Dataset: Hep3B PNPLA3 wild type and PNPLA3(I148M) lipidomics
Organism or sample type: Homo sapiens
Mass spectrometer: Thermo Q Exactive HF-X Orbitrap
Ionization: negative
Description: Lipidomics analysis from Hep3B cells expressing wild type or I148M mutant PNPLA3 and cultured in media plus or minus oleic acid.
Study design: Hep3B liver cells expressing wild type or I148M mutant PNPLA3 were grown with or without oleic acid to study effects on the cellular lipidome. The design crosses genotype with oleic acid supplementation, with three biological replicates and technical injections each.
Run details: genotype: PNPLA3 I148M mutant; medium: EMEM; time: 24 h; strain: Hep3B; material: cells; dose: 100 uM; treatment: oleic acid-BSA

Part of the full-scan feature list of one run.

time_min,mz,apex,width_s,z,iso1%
14.66,892.6068,5.2e4,11,-,-
14.68,898.6356,9.1e4,16,-,-
14.68,708.6149,8.1e4,8,1,43
14.68,737.5801,7.1e4,15,-,-
14.68,853.6602,4.6e4,6,-,-
14.68,932.5600,4.1e4,9,-,-
14.68,207.9308,3.5e4,6,-,-
14.69,826.6410,2.2e5,9,1,54
14.69,862.5584,1.7e5,8,1,43
14.69,864.5731,1.3e5,26,-,-
14.69,1164.7633,1.2e5,7,1,68
14.69,650.5729,4.0e4,7,-,-
14.69,894.6269,3.7e4,5,-,-
14.69,873.5678,3.6e4,16,-,-
14.69,924.5294,3.6e4,5,-,-
14.70,769.6218,8.6e4,17,1,42
14.70,930.5460,5.9e4,4,-,-
14.70,970.5879,5.1e4,10,-,-
14.70,668.5843,4.7e4,8,-,-
14.70,893.6104,3.8e4,8,-,-
14.72,897.6320,1.8e5,16,-,-
14.72,647.4658,6.1e4,27,-,-
14.72,1309.8369,4.7e4,15,1,82
14.73,1423.8275,1.1e5,6,1,94
14.73,1508.9195,9.3e4,6,1,78
14.73,1397.8517,5.6e4,5,1,70
14.73,1407.8717,5.5e4,7,1,74
14.73,242.9945,3.7e4,37,-,-
14.75,965.6197,4.0e4,22,-,-
14.75,1321.3260,3.6e4,4,-,-
14.76,624.5575,1.1e5,10,1,42
14.78,884.6389,2.8e5,24,1,54
14.78,1249.8148,2.4e5,6,1,59
14.78,692.5449,1.1e5,12,1,45
14.78,883.6263,6.0e4,21,-,-
14.79,732.5545,1.3e5,7,1,45
14.79,680.5466,5.9e4,11,-,-
14.81,1032.7211,2.0e5,10,1,68
14.81,612.5579,6.8e4,8,1,38
14.82,1305.8413,1.3e5,7,1,77
14.82,300.0964,1.2e5,30,-,-
14.82,882.6241,9.2e4,19,-,-
14.82,876.6244,7.0e4,8,1,52
14.82,275.0763,4.3e4,23,-,-
14.84,657.4748,7.9e4,28,-,-
14.84,212.9644,5.0e4,23,-,-
14.84,986.7164,3.9e4,6,-,-
14.85,401.0825,3.9e4,35,-,-
14.85,314.1122,3.9e4,24,-,-
14.89,1219.8037,1.5e5,7,1,69
14.89,829.6004,6.4e4,13,-,-
14.89,1173.7991,5.6e4,6,1,85
14.89,629.4432,5.0e4,25,-,-
14.89,685.5062,4.9e4,16,-,-
14.89,860.5897,4.2e4,18,1,51
14.90,271.0160,2.1e5,22,-,-
14.90,222.8778,1.3e5,23,-,-
14.90,649.5136,1.0e5,40,-,-
14.90,220.8771,8.7e4,16,-,-
14.90,230.9313,4.5e4,17,-,-
14.90,234.9292,4.5e4,25,-,-
14.90,839.6171,4.0e4,16,-,-
14.90,1044.8566,3.5e4,22,-,-
14.92,777.6347,1.7e5,37,1,55
14.92,1096.8569,1.6e5,12,1,35
14.92,676.5886,1.4e5,7,1,53
14.92,219.8783,7.4e4,25,-,-
14.92,1262.7371,4.9e4,8,1,113
14.93,1132.7704,2.4e5,7,1,91
14.93,1314.7515,1.8e5,7,1,73
14.93,1168.7509,1.5e5,7,1,61
14.93,769.5714,1.2e5,36,-,-
14.93,407.1688,7.5e4,27,1,34
14.93,1382.7391,6.8e4,6,1,64
14.93,221.8784,5.2e4,21,-,-
14.93,595.3253,4.9e4,12,-,-
14.93,218.8775,4.4e4,20,-,-
14.93,1076.8883,3.8e4,22,-,-
14.95,1195.7698,8.0e4,6,-,-
14.95,1308.7351,5.4e4,8,1,76
14.95,658.4774,3.7e4,16,-,-
14.96,1038.6773,7.3e4,8,1,67
14.96,359.0708,5.1e4,68,-,-
14.96,202.9391,4.5e4,20,-,-
14.96,782.5708,3.5e4,11,1,64
14.98,875.6864,9.9e4,14,1,51
14.98,866.5890,5.1e4,15,-,-
14.99,805.6438,1.5e5,16,1,46
14.99,840.6576,1.5e5,7,1,52
15.01,872.6836,2.3e5,6,1,55
15.01,774.5868,8.7e4,7,1,50
15.01,866.6291,7.8e4,25,-,-
15.01,224.8799,5.1e4,23,-,-
15.01,706.5997,4.5e4,6,1,44
15.02,783.6375,6.9e4,18,-,-
15.02,906.5458,5.8e4,7,1,58
15.04,838.5583,1.5e5,9,1,61
15.04,1550.8894,3.5e4,6,-,-
15.05,912.6514,8.1e4,17,-,-
15.05,821.6115,3.6e4,13,-,-
15.07,870.5636,7.2e4,8,1,51
15.07,1449.8450,6.7e4,7,1,74
15.07,1492.9249,6.4e4,6,1,90
15.07,867.6326,4.9e4,20,-,-
15.08,751.5146,7.9e4,5,1,37
15.10,1193.7887,3.6e4,10,-,-
15.12,726.6246,1.3e5,5,1,54
15.12,1194.7745,1.2e5,6,1,64
15.12,650.5731,9.7e4,6,1,48
15.12,794.6134,8.2e4,5,-,-
15.12,1347.8125,6.1e4,5,1,88
15.12,1271.7645,4.6e4,6,1,81
15.13,911.6484,1.5e5,19,-,-
15.13,215.1284,3.8e4,22,-,-
15.13,645.1509,3.6e4,5,-,-
15.13,285.2434,3.6e4,12,-,-
15.13,283.1915,3.5e4,24,-,-
15.15,1220.7493,2.9e5,7,1,65
15.15,613.5051,1.2e5,5,-,-
15.15,1204.7920,1.2e5,6,1,74
15.15,1288.7380,9.4e4,5,1,63
15.15,890.5877,7.2e4,9,-,-
15.15,313.2384,6.6e4,14,-,-
15.15,1234.0433,6.6e4,4,1,109
15.15,692.5841,6.6e4,6,-,-
15.15,211.0971,5.4e4,17,-,-
15.15,680.6199,5.2e4,6,-,-
15.15,650.8682,5.0e4,11,-,-
15.15,739.5546,4.6e4,4,-,-
15.16,683.5281,3.3e5,7,1,41
15.16,784.5867,3.2e5,12,1,44
15.16,1106.7550,1.4e5,6,1,53
15.16,473.2824,1.3e5,14,1,31
15.16,629.4915,9.5e4,6,1,54
15.16,715.5522,8.8e4,5,1,34
15.16,297.2434,8.4e4,11,-,-
15.16,299.2590,8.0e4,10,-,-
15.16,611.5623,7.9e4,14,-,-
15.16,269.2123,7.7e4,9,-,-
15.16,214.3950,7.2e4,13,-,-
15.16,979.6350,6.2e4,16,1,62
15.16,539.5046,5.8e4,12,-,-
15.16,513.4514,5.7e4,14,-,-
15.16,1289.0542,5.6e4,4,-,-
15.16,745.5635,5.0e4,13,-,-
15.16,567.5361,4.6e4,11,-,-
15.16,257.2119,4.5e4,11,-,-
15.16,1142.7332,4.5e4,6,-,-
15.16,257.1759,3.9e4,14,-,-
15.16,212.8813,3.7e4,16,-,-
15.18,232.9863,3.3e5,14,-,-
15.18,527.4667,1.9e5,13,-,-
15.18,395.3892,1.8e5,6,1,36
15.18,1260.0570,1.8e5,5,1,75
15.18,325.1841,1.8e5,329,1,22
15.18,682.5282,1.7e5,7,-,-
15.18,555.4984,1.4e5,14,-,-
15.18,411.3842,1.2e5,11,1,29
15.18,397.3686,1.2e5,11,1,36
15.18,297.1528,1.1e5,25,-,-
15.18,483.4416,9.0e4,11,1,40
15.18,565.5565,8.1e4,8,1,58
15.18,271.2279,7.3e4,12,-,-
15.18,306.9189,7.2e4,8,-,-
15.18,846.6695,6.9e4,16,1,41
15.18,214.3988,6.2e4,21,-,-
15.18,255.2328,6.2e4,9,-,-
15.18,348.9540,5.9e4,21,-,-
15.18,455.4105,5.4e4,13,-,-
15.18,329.2333,5.3e4,13,-,-
15.18,521.4936,5.1e4,10,-,-
15.18,414.8891,4.9e4,9,-,-
15.18,527.3376,4.9e4,10,-,-
15.18,402.9846,4.7e4,10,-,-
15.18,210.8836,4.6e4,12,-,-
15.18,420.9057,4.6e4,8,-,-
15.18,852.5743,4.5e4,12,1,66
15.18,681.6170,4.3e4,15,-,-
15.18,229.1441,4.2e4,17,-,-
15.18,228.9632,3.8e4,27,-,-
15.18,299.2226,3.8e4,7,-,-
15.18,493.4991,3.7e4,5,-,-
15.18,243.1963,3.7e4,10,-,-
15.18,291.1604,3.6e4,11,-,-
15.18,497.4580,3.6e4,10,-,-
15.18,265.1477,3.6e4,20,-,-
15.18,451.4522,3.5e4,8,-,-
15.19,509.4936,3.2e5,11,1,35
15.19,655.5078,3.0e5,6,1,54
15.19,439.4154,2.9e5,11,1,30
15.19,446.9056,2.7e5,8,-,-
15.19,701.5840,2.3e5,10,1,49
15.19,452.9225,2.3e5,10,-,-
15.19,523.5095,2.0e5,11,1,40
15.19,514.8929,2.0e5,9,-,-
15.19,425.4000,1.9e5,10,1,38
15.19,304.9138,1.6e5,11,-,-
15.19,236.1052,1.6e5,12,-,-
15.19,743.5952,1.5e5,11,1,52
15.19,368.9614,1.5e5,13,-,-
